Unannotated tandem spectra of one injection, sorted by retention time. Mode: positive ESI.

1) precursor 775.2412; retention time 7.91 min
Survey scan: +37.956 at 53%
strong (>30%): 775.233 484.150 757.241
medium (5-30%): 70.067 72.080 194.090 274.101 394.111 550.168 628.174

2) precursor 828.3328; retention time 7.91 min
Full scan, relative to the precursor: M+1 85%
strong (>30%): 325.125
medium (5-30%): 487.179 163.066 86.097 184.084 649.260 666.084 145.054 149.018 156.021

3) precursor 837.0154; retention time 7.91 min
strong (>30%): 72.082 652.035 676.037 84.044 101.071 670.374 709.058 44.051 159.081 202.188

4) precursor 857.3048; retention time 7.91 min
strong (>30%): 184.076 70.065 232.104 421.367 709.073 839.300 162.157 187.800 218.917 259.870

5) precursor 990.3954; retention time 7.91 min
strong (>30%): 325.130 487.186
medium (5-30%): 649.264 811.298 857.306 184.073 857.487 973.375 145.051 163.069

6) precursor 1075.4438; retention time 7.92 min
strong (>30%): 1075.446
weak (<5%): 568.216 86.094 615.620 648.179 649.231 755.413 907.104 910.438 913.260

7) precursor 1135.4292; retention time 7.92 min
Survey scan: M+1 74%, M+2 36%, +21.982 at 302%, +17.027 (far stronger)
strong (>30%): 1075.731 1075.584 487.182 1075.888 325.122
medium (5-30%): 649.239 811.322 1075.441 1076.022 1135.417

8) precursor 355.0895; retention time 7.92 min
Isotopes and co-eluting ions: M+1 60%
strong (>30%): 56.969 72.074 73.909 100.106 114.043 136.940 137.094 168.051 203.830 210.181

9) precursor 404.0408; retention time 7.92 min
strong (>30%): 112.051
medium (5-30%): 97.031 184.071
weak (<5%): 70.069 85.095 95.021 118.090 127.891 130.019 148.922

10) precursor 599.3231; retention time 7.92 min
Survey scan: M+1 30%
strong (>30%): 599.330 86.097 110.074 112.054 184.076 227.114 266.130 274.096 402.745 411.746

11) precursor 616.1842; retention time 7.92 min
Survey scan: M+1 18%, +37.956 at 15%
strong (>30%): 358.093 487.136 357.080 412.103 616.185 541.147 598.178
medium (5-30%): 231.051 232.050 355.102

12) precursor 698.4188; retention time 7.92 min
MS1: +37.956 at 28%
strong (>30%): 504.301
medium (5-30%): 310.190 487.133 541.156 70.066 339.066 357.086 358.079 598.182 601.359

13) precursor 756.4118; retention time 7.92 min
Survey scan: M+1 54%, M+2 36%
strong (>30%): 756.410 698.421 101.071
medium (5-30%): 44.049 70.069 84.041 86.102 87.902 159.072 219.106

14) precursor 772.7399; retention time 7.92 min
strong (>30%): 772.747
medium (5-30%): 119.083 206.065 570.852 658.326 756.429 70.065 86.098 131.090 158.881

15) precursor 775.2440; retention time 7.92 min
strong (>30%): 775.253 757.249 484.135 773.083 772.747
medium (5-30%): 274.113 421.116 550.145 646.202 739.224

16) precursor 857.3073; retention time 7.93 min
strong (>30%): 857.310
medium (5-30%): 775.257 173.098 484.123 147.048 169.087 194.907 204.095 222.028 268.013

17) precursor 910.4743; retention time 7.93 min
strong (>30%): 910.472
medium (5-30%): 184.080 839.284 856.969 857.298 873.002 907.743 176.198 192.246 207.205

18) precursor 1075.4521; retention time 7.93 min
strong (>30%): 1075.455
medium (5-30%): 648.186 568.236 693.775 910.315 910.510 910.972
weak (<5%): 219.774 231.973 264.704

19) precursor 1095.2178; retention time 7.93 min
strong (>30%): 1075.722 1075.584 1075.874
medium (5-30%): 1076.026 1075.459 1075.247 1076.169 686.178 1077.188 1092.422

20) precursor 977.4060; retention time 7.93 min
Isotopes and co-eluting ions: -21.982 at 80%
strong (>30%): 977.405
medium (5-30%): 528.207 414.177 450.211 815.346 959.378 204.093 355.136 366.161 879.191

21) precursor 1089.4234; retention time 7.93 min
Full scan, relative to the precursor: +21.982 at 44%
strong (>30%): 1089.418 528.216 562.219
medium (5-30%): 927.351 366.153 204.095 1084.202 977.405 1054.217 613.189

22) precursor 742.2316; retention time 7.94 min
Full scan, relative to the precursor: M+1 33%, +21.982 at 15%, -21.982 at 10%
strong (>30%): 742.223 613.183
medium (5-30%): 484.135 72.083 724.231 355.092 595.182 538.163 84.045 620.057

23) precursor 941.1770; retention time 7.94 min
strong (>30%): 941.170 742.239 755.750 785.441 737.747 755.414 785.110 675.709 676.034 708.729

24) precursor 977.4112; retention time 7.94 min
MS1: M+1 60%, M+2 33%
strong (>30%): 977.401
medium (5-30%): 528.220 414.183 815.363 941.515 959.401 355.142 450.211 247.115 366.156

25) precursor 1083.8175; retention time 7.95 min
strong (>30%): 1037.552 1038.059 977.423 1083.814 1038.544 910.973 1022.020
medium (5-30%): 44.050 204.089 205.098

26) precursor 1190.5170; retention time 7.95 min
strong (>30%): 1190.506
medium (5-30%): 1102.502 223.753 1083.620 1102.311 1102.876 1158.225 491.068 493.507 500.154

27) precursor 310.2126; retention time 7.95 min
strong (>30%): 78.023 180.066 84.045 60.991 70.066 76.021 101.061 117.022 130.054 144.032

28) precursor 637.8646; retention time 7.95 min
strong (>30%): 127.085 628.837 129.104 284.136 147.116 201.097 218.163 355.176 426.219 620.330

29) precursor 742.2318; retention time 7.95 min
strong (>30%): 637.838 742.235 613.190
medium (5-30%): 638.346 355.089 72.082 484.132 724.212 184.077 536.642

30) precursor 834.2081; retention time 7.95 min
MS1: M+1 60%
strong (>30%): 184.077 742.246 804.831 86.101 139.060 355.078 391.420 521.222 522.384 613.193

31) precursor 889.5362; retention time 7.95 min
strong (>30%): 316.129 387.164 227.070 840.470 245.084 886.742
medium (5-30%): 840.136 883.490 486.240 887.077

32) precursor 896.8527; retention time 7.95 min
strong (>30%): 889.498 889.159 889.821

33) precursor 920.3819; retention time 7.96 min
strong (>30%): 896.815 896.470 920.389 897.156
medium (5-30%): 528.211 393.174
weak (<5%): 204.093 366.162 471.250 675.705

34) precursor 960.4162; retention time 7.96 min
strong (>30%): 960.428 920.419
medium (5-30%): 184.086 709.066 785.079 862.198 901.817 223.778 230.089 246.300

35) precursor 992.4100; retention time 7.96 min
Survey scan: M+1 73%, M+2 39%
strong (>30%): 992.401
medium (5-30%): 528.204 960.607 370.144 429.186 465.214 830.360 960.271 960.406 974.407

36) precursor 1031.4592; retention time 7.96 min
strong (>30%): 1031.459
medium (5-30%): 428.057 992.419 384.261 992.552 297.041 306.009 340.126 356.292 386.954

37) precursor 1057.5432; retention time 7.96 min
strong (>30%): 1031.486 184.082 696.347 766.268 992.676 993.088 1043.541 1051.893 1054.428 189.981

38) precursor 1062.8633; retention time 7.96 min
strong (>30%): 1062.860
medium (5-30%): 1057.813
weak (<5%): 184.078 892.477 1043.536 1055.561 1057.420 1057.566 1058.018 1058.215

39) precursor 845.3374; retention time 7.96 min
strong (>30%): 180.094
medium (5-30%): 136.067 72.083 184.077 391.827 756.907

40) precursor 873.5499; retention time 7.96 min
strong (>30%): 873.547
medium (5-30%): 798.243 744.243 855.207 180.094 554.168 652.374 669.193 808.137 845.232

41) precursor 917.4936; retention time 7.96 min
strong (>30%): 917.493 873.560 873.298 873.813 126.913 512.541
medium (5-30%): 242.165 260.893 269.103 270.165

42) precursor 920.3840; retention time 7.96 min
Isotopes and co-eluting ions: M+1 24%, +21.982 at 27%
strong (>30%): 920.390
medium (5-30%): 709.411 186.086 366.146 393.172 528.234 596.256 613.176 676.389 732.075

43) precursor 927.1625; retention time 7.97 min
strong (>30%): 755.747 785.095 708.726 675.713 755.423 676.049 785.442 709.059 732.078 756.095

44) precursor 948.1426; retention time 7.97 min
strong (>30%): 785.434 676.049 927.378 675.717 755.411 889.495 889.835 927.130 927.267 709.070

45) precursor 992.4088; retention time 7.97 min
strong (>30%): 992.411
medium (5-30%): 204.091 528.218 989.314
weak (<5%): 366.149 465.202 731.307 830.344 889.512 927.494

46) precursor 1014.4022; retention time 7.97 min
strong (>30%): 1014.407 992.393
medium (5-30%): 184.082 617.307 927.370 150.049 193.058 222.871 268.781 276.321

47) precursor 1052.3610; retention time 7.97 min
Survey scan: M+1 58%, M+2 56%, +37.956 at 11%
strong (>30%): 180.093 1052.359 873.273
medium (5-30%): 184.079 1014.429 1014.550

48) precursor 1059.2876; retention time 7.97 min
strong (>30%): 1059.291
weak (<5%): 1052.359 785.773 873.261 1052.131 1056.311 1056.461 180.096 184.077 377.085

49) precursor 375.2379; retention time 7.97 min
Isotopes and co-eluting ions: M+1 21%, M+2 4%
strong (>30%): 375.243 100.078 169.104 117.109
medium (5-30%): 228.179 60.082 127.090 246.194 187.115 58.068

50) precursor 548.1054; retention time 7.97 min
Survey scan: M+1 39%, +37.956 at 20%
strong (>30%): 375.237 136.063
medium (5-30%): 428.061 117.104 330.078 100.082 169.097 177.039 185.081 228.175

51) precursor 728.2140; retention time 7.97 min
strong (>30%): 728.224 53.922 462.324 599.167
medium (5-30%): 70.069 112.910 117.034 184.086 195.062 204.079

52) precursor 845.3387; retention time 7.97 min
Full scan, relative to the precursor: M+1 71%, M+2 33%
strong (>30%): 180.094
medium (5-30%): 649.072 728.228

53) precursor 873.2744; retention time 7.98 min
strong (>30%): 873.273
medium (5-30%): 798.247 744.224 554.181 855.219 180.094 669.179 723.207 842.509 845.469

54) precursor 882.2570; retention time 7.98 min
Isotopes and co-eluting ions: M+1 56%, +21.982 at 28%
strong (>30%): 873.547 755.218 873.282
medium (5-30%): 550.126 738.217 873.805 680.181 737.221 798.251 838.248

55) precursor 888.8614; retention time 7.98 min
strong (>30%): 387.165 886.078 316.132 551.350 882.192 886.392 476.534 486.250 755.245 771.350

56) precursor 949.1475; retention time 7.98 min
strong (>30%): 888.837 889.156
medium (5-30%): 889.491 898.774

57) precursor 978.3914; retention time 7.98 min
strong (>30%): 978.391
medium (5-30%): 528.224 816.352 415.156 204.095 347.231 397.738 451.181 498.264 514.927

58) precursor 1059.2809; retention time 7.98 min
strong (>30%): 1059.291
medium (5-30%): 978.400 978.536 184.081 949.147
weak (<5%): 204.089 205.115 215.182 226.958 254.742

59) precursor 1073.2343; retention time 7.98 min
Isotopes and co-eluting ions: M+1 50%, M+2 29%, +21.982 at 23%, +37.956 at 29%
strong (>30%): 1073.228 1059.423 1059.579 1059.876
medium (5-30%): 1059.725 566.206 944.162 1059.295 1060.004 646.186

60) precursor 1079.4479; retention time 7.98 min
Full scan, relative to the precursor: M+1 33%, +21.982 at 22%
strong (>30%): 1073.232 1079.452
medium (5-30%): 1059.734 1059.446 1059.579 1060.018 194.994 210.216 288.970 313.153

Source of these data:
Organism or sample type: Homo sapiens
Mass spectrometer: ABI Sciex 6600 TripleTOF
Sample: genotype: YEATS8 knockdown; material: breast cancer cells; strain: MCF-7; chromatography: Reversed phase; ACQUITY UPLC BEH Amide (100 x 2.1mm,1.7um); sample source: MCF-7 cell
Data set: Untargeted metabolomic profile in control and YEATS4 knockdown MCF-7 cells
